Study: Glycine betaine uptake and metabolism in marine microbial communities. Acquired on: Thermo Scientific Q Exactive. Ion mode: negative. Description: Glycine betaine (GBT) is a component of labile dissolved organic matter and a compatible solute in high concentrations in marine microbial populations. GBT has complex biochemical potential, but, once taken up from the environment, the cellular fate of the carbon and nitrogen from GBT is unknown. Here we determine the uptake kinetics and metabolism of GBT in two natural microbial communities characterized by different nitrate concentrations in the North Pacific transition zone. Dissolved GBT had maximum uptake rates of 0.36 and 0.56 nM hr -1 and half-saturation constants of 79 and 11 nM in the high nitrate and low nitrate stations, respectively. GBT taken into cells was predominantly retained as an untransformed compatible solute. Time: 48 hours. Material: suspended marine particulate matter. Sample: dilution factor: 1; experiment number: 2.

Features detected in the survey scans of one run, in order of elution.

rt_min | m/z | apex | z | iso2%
14.72 | 61.0359 | 3.6e5 | - | -
14.72 | 61.0098 | 1.5e5 | - | -
14.73 | 80.9156 | 1.0e5 | - | -
14.75 | 130.0401 | 7.0e5 | - | -
14.75 | 121.0509 | 6.2e5 | - | -
14.75 | 157.0512 | 6.0e5 | - | -
14.75 | 90.0086 | 5.8e5 | - | -
14.75 | 159.0668 | 5.7e5 | - | -
14.75 | 133.0510 | 5.6e5 | - | -
14.75 | 105.0447 | 5.2e5 | - | -
14.75 | 163.0618 | 4.4e5 | - | -
14.75 | 93.0082 | 3.9e5 | - | -
14.75 | 121.0397 | 3.4e5 | - | -
14.75 | 60.9569 | 2.9e5 | - | -
14.75 | 189.0776 | 2.7e5 | - | -
14.75 | 198.0782 | 2.6e5 | - | -
14.75 | 187.0619 | 2.5e5 | - | -
14.75 | 146.0715 | 2.5e5 | - | -
14.75 | 177.0776 | 2.2e5 | - | -
14.75 | 202.0732 | 2.0e5 | - | -
14.75 | 149.0460 | 2.0e5 | - | -
14.75 | 190.0731 | 1.8e5 | - | -
14.75 | 146.0350 | 1.6e5 | - | -
14.75 | 173.0825 | 1.4e5 | - | -
14.76 | 92.0494 | 1.8e5 | - | -
14.76 | 176.9320 | 1.2e5 | - | -
14.78 | 61.0368 | 1.4e5 | - | -
14.78 | 135.9442 | 1.1e5 | - | -
14.80 | 188.9388 | 1.4e5 | - | -
14.80 | 95.9790 | 1.1e5 | - | -
14.81 | 294.9043 | 8.6e4 | - | -
14.84 | 293.1762 | 1.1e5 | - | -
14.88 | 280.9057 | 1.4e5 | - | -
14.88 | 101.0345 | 1.0e5 | - | -
14.89 | 61.0269 | 2.9e5 | - | -
14.92 | 222.9147 | 1.6e5 | - | -
14.94 | 114.9351 | 2.0e5 | - | -
14.94 | 63.9995 | 1.7e5 | - | -
14.96 | 227.8579 | 2.2e5 | - | -
14.97 | 91.0290 | 6.9e5 | - | -
14.97 | 134.0351 | 5.3e5 | - | -
14.97 | 118.0401 | 4.8e5 | - | -
14.97 | 171.0669 | 4.6e5 | - | -
14.97 | 105.0447 | 4.1e5 | - | -
14.97 | 136.0506 | 3.3e5 | - | -
14.97 | 61.0269 | 3.1e5 | - | -
14.97 | 107.0240 | 2.8e5 | - | -
14.97 | 132.9834 | 2.5e5 | - | -
14.97 | 121.0397 | 1.9e5 | - | -
14.97 | 149.0460 | 1.2e5 | - | -
14.97 | 188.9539 | 9.7e4 | - | -
15.01 | 97.0396 | 1.8e5 | - | -
15.01 | 138.0663 | 1.7e5 | - | -
15.04 | 60.8695 | 7.0e5 | - | -
15.04 | 61.0021 | 5.5e5 | - | -
15.05 | 61.0174 | 7.0e5 | - | -
15.05 | 148.9610 | 1.6e5 | - | -
15.05 | 135.9442 | 1.4e5 | - | -
15.07 | 60.9673 | 4.2e5 | - | -
15.08 | 162.0665 | 1.5e5 | - | -
15.08 | 85.0283 | 1.0e5 | - | -
15.10 | 227.8606 | 2.2e5 | - | -
15.12 | 72.0079 | 1.9e5 | - | -
15.12 | 95.9790 | 1.4e5 | - | -
15.13 | 101.0345 | 1.2e5 | - | -
15.15 | 312.9021 | 1.8e5 | - | -
15.15 | 116.9334 | 1.1e5 | - | -
15.17 | 116.9275 | 7.3e5 | - | -
15.17 | 118.0400 | 2.7e5 | - | -
15.17 | 247.9122 | 1.2e5 | - | -
15.18 | 61.0271 | 3.0e5 | - | -
15.18 | 61.0092 | 1.4e5 | - | -
15.20 | 145.0511 | 7.4e5 | - | -
15.20 | 68.0130 | 5.9e5 | - | -
15.20 | 65.0133 | 5.7e5 | - | -
15.20 | 92.0242 | 5.5e5 | - | -
15.20 | 136.0506 | 4.4e5 | - | -
15.20 | 122.0349 | 4.3e5 | - | -
15.20 | 163.0617 | 4.2e5 | - | -
15.20 | 61.0046 | 3.7e5 | - | -
15.20 | 110.0349 | 2.6e5 | - | -
15.20 | 147.0668 | 2.3e5 | - | -
15.20 | 125.0345 | 1.8e5 | - | -
15.20 | 144.0558 | 1.5e5 | - | -
15.20 | 177.0775 | 1.5e5 | - | -
15.20 | 72.9919 | 1.4e5 | - | -
15.20 | 94.9920 | 1.3e5 | - | -
15.20 | 137.0347 | 1.2e5 | - | -
15.20 | 100.0029 | 1.2e5 | - | -
15.20 | 117.9275 | 9.5e4 | - | -
15.21 | 90.0086 | 2.4e5 | - | -
15.23 | 138.0187 | 1.1e5 | - | -
15.24 | 102.0549 | 1.2e5 | - | -
15.26 | 92.0494 | 1.8e5 | - | -
15.28 | 129.0912 | 1.5e5 | - | -
15.32 | 110.0349 | 2.4e5 | - | -
15.34 | 91.0290 | 6.5e5 | - | -
15.34 | 131.0354 | 4.6e5 | - | -
15.34 | 121.0509 | 3.3e5 | - | -
15.34 | 61.0268 | 3.2e5 | - | -
